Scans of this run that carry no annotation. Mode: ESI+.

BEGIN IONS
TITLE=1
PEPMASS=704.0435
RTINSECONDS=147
308.8894 4
337.2024 4
346.9156 4
373.9675 4
383.1950 4
478.1293 4
517.8372 4
532.8380 4
539.9921 6
582.0208 6
602.0264 31
638.9576 4
639.9766 5
644.0120 100
645.0122 15
646.0097 8
665.9651 6
END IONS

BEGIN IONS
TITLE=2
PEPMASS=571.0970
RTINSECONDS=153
226.0275 4
293.0112 15
301.0720 100
302.0754 18
303.0684 5
END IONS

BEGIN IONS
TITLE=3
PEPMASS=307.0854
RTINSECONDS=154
95.0670 7
96.0746 5
108.0474 9
120.0488 21
121.0538 6
122.0567 7
122.0733 9
123.0837 34
124.0909 53
125.0946 5
136.0427 25
138.0634 6
148.0518 29
184.0075 47
185.0144 9
186.0324 13
204.0447 100
206.0427 5
213.1118 12
241.1063 54
242.1167 7
307.0844 77
END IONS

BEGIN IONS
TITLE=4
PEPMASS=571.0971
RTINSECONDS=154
226.0268 5
293.0146 15
301.0729 100
302.0760 16
303.0682 5
END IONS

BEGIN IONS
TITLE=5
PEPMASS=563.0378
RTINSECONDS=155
156.0143 15
271.0301 11
279.0923 10
293.0138 100
294.0150 9
295.0128 10
311.0224 6
345.0009 6
363.0110 19
END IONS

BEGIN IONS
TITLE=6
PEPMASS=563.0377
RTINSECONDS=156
156.0136 13
271.0322 6
293.0143 100
294.0150 8
295.0105 11
311.0252 5
344.9985 6
363.0102 10
END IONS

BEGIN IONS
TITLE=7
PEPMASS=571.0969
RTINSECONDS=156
293.0142 16
301.0730 100
302.0757 11
303.0655 6
END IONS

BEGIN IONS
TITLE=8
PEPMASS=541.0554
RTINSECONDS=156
108.0490 11
156.0141 100
157.0179 8
158.0118 5
271.0320 52
272.0338 6
273.0292 4
END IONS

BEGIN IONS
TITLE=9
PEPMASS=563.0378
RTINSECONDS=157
156.0136 8
293.0135 100
294.0188 10
295.0115 11
311.0238 4
363.0114 10
END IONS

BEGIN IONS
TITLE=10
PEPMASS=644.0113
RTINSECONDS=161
146.0218 6
230.9685 8
289.9930 6
290.9267 6
290.9830 7
305.0136 9
310.9876 8
342.8653 6
371.9941 6
373.9669 6
375.9333 9
391.9721 7
440.7270 7
455.9979 8
457.9868 6
459.9773 7
475.9750 6
517.9749 6
537.9409 7
540.0023 14
542.0031 19
562.0234 9
582.0008 11
602.0191 87
603.0284 36
637.9811 20
639.9641 10
644.0088 100
END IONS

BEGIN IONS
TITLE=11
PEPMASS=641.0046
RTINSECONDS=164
455.9796 4
602.0221 100
603.0244 15
637.9670 5
641.0101 10
END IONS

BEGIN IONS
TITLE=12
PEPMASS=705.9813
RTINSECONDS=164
347.2193 4
351.9686 5
361.1647 5
380.0899 4
448.8172 5
540.0059 5
573.9382 5
582.0175 7
602.0273 22
603.0178 4
622.0311 10
643.9485 4
644.0053 100
645.0320 10
646.0062 5
685.9680 5
705.9891 39
END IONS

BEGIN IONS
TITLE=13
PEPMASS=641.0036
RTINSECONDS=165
477.9944 7
518.0120 5
540.0164 8
562.0140 7
582.0235 8
602.0209 100
603.0262 16
604.0810 5
619.9636 4
637.9739 10
641.0073 13
END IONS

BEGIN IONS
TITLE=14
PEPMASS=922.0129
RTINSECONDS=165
293.0874 3
301.0725 15
358.9588 2
413.2769 2
554.0000 3
622.0309 3
644.0096 7
677.9673 4
678.9907 3
695.9608 3
790.0010 4
922.0129 100
END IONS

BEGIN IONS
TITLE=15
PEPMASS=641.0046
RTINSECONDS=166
455.9861 4
520.0010 6
538.0051 5
540.0039 5
582.0078 7
602.0233 100
603.0311 21
641.0106 10
END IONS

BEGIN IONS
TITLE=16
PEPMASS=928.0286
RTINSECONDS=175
156.0158 4
159.1229 4
307.0028 66
308.0085 9
308.9979 34
310.0110 6
322.9688 5
324.9611 5
325.0142 7
328.9801 5
358.9924 17
376.9997 39
378.0020 11
378.9982 13
606.9798 17
608.9736 18
609.9807 7
610.9888 6
624.8995 5
624.9904 100
625.9883 22
626.9872 53
627.9888 16
628.9875 11
644.0163 15
END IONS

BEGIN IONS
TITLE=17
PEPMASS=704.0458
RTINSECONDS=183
102.0576 6
216.0256 5
307.0021 5
349.9668 6
359.2487 5
363.1371 7
403.0271 5
435.9790 5
501.9950 6
507.8745 6
531.9561 5
536.0681 6
582.0247 6
602.0341 19
622.0526 7
643.9413 8
644.0129 100
645.0187 15
685.9913 7
END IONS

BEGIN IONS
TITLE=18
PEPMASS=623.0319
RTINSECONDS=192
269.9374 5
289.9417 6
331.9541 13
333.9490 4
351.9601 9
353.9538 5
393.9713 24
395.9650 5
413.9767 17
415.9719 14
455.9872 22
457.9827 7
475.9929 23
477.9887 40
478.9859 4
540.0059 100
541.0077 12
558.0164 34
623.0319 91
END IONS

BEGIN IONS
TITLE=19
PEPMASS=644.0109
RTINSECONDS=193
188.0119 4
191.0776 5
211.1545 4
254.9227 5
348.9498 5
356.1283 5
373.9663 6
393.9713 5
455.9919 5
457.9628 4
477.9998 6
518.0092 13
520.0164 5
536.9286 4
538.0102 5
540.0215 9
563.0193 6
582.0247 12
583.0223 7
597.9609 6
601.9605 8
602.0201 70
602.9821 4
603.0223 15
637.9801 5
638.9685 5
639.9720 5
644.0141 100
END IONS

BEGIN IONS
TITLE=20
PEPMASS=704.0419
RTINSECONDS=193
175.0273 6
212.9714 5
338.9914 5
343.9880 5
344.8288 7
399.7605 5
481.1780 5
564.0311 7
602.0284 26
622.0292 7
623.0133 6
644.0121 100
645.0226 21
657.9828 5
END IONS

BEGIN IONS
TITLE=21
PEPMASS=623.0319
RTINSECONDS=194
269.9397 4
287.9471 4
289.9433 7
291.9395 5
331.9546 12
351.9595 9
353.9560 5
393.9702 22
395.9659 4
413.9761 14
415.9717 13
455.9865 20
457.9823 6
475.9931 21
477.9890 39
478.9885 4
540.0056 100
541.0093 9
558.0168 33
623.0327 90
END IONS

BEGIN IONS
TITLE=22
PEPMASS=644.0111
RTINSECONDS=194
120.0800 6
164.9361 5
169.9568 5
244.8775 5
246.9918 5
248.9820 9
258.9765 6
290.9268 6
311.8889 5
346.0234 5
352.1086 5
398.8349 6
433.1132 6
459.1823 6
459.9425 6
475.9664 6
500.0068 6
515.8779 5
517.9907 6
521.9933 8
542.0040 7
543.8192 6
582.0160 10
594.8197 5
602.0185 100
603.0238 14
639.9598 17
644.0095 69
END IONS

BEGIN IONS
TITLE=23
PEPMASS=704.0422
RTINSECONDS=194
201.0654 5
274.1180 4
314.0620 5
376.9910 4
378.4327 5
386.7808 4
413.9764 4
418.8777 5
470.0999 4
508.8142 5
518.0438 6
582.0146 4
601.9673 4
602.0291 16
617.9664 4
622.0065 6
644.0124 100
645.0222 8
646.2128 4
677.9935 7
END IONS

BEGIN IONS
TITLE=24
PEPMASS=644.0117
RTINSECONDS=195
186.0165 7
243.9460 7
249.0062 5
254.9366 5
287.9546 7
386.8866 6
417.2175 6
436.0257 5
455.9783 10
459.9536 6
476.0005 8
477.9281 5
518.0008 24
519.9995 11
540.0143 9
542.9981 9
562.0009 7
582.0154 18
593.8025 5
597.9569 10
600.3369 5
602.0259 86
603.0176 20
617.9666 5
622.0344 9
637.9747 14
638.9734 6
644.0183 100
END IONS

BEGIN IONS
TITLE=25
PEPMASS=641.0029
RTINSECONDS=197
477.9948 6
517.9989 5
538.0092 8
540.0060 8
562.0134 5
581.9615 4
582.0155 12
583.0106 5
602.0200 100
603.0341 14
604.0376 10
636.0047 4
637.9825 6
641.0119 20
END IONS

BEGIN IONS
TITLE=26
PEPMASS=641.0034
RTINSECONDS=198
539.9921 4
541.9968 4
582.0132 10
583.0134 6
601.9514 5
602.0195 100
603.0102 14
604.0257 4
640.9943 14
END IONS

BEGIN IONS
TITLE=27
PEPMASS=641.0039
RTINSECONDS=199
455.9907 9
518.0140 5
540.0070 5
582.0168 7
602.0202 100
603.0281 12
622.0402 4
641.0043 21
END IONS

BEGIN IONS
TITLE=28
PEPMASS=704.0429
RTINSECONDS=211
168.1167 5
227.1382 6
261.1151 5
266.1180 5
354.8203 4
372.9023 5
425.9865 5
520.5642 6
562.0043 5
602.0220 17
622.0367 7
644.0123 100
645.0103 14
660.0113 5
663.3871 4
678.5398 6
END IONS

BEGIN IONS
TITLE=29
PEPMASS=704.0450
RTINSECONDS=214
127.0445 7
176.0571 6
335.0204 6
404.7519 7
436.0010 6
444.9217 7
455.9887 7
461.4146 6
475.1313 6
489.2456 6
508.0806 6
516.3465 7
518.0103 6
540.0057 11
568.0898 6
602.0224 33
622.0125 7
625.1826 6
643.9245 9
644.0131 100
645.0102 17
648.7567 7
657.9756 7
END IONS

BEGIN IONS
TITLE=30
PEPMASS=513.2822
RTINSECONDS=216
98.0676 8
120.0872 7
148.0651 6
170.9969 6
171.1529 21
172.1626 8
195.1179 11
199.1499 19
209.0940 20
210.0959 7
211.1416 6
217.1320 7
227.1055 7
242.1549 6
245.1150 100
306.1334 7
314.1910 15
331.2108 13
342.1818 31
356.1440 8
375.2319 7
411.9197 6
427.2669 25
455.2619 21
456.2665 8
472.2984 8
486.2719 11
494.2964 6
END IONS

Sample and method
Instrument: impact
Study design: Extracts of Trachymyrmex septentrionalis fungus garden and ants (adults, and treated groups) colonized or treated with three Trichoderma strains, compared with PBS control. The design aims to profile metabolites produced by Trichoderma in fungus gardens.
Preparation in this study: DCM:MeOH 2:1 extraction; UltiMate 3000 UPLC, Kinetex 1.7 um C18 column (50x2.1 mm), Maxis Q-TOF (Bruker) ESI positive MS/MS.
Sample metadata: run type: standard; material: sulfonamide standard mix
Study: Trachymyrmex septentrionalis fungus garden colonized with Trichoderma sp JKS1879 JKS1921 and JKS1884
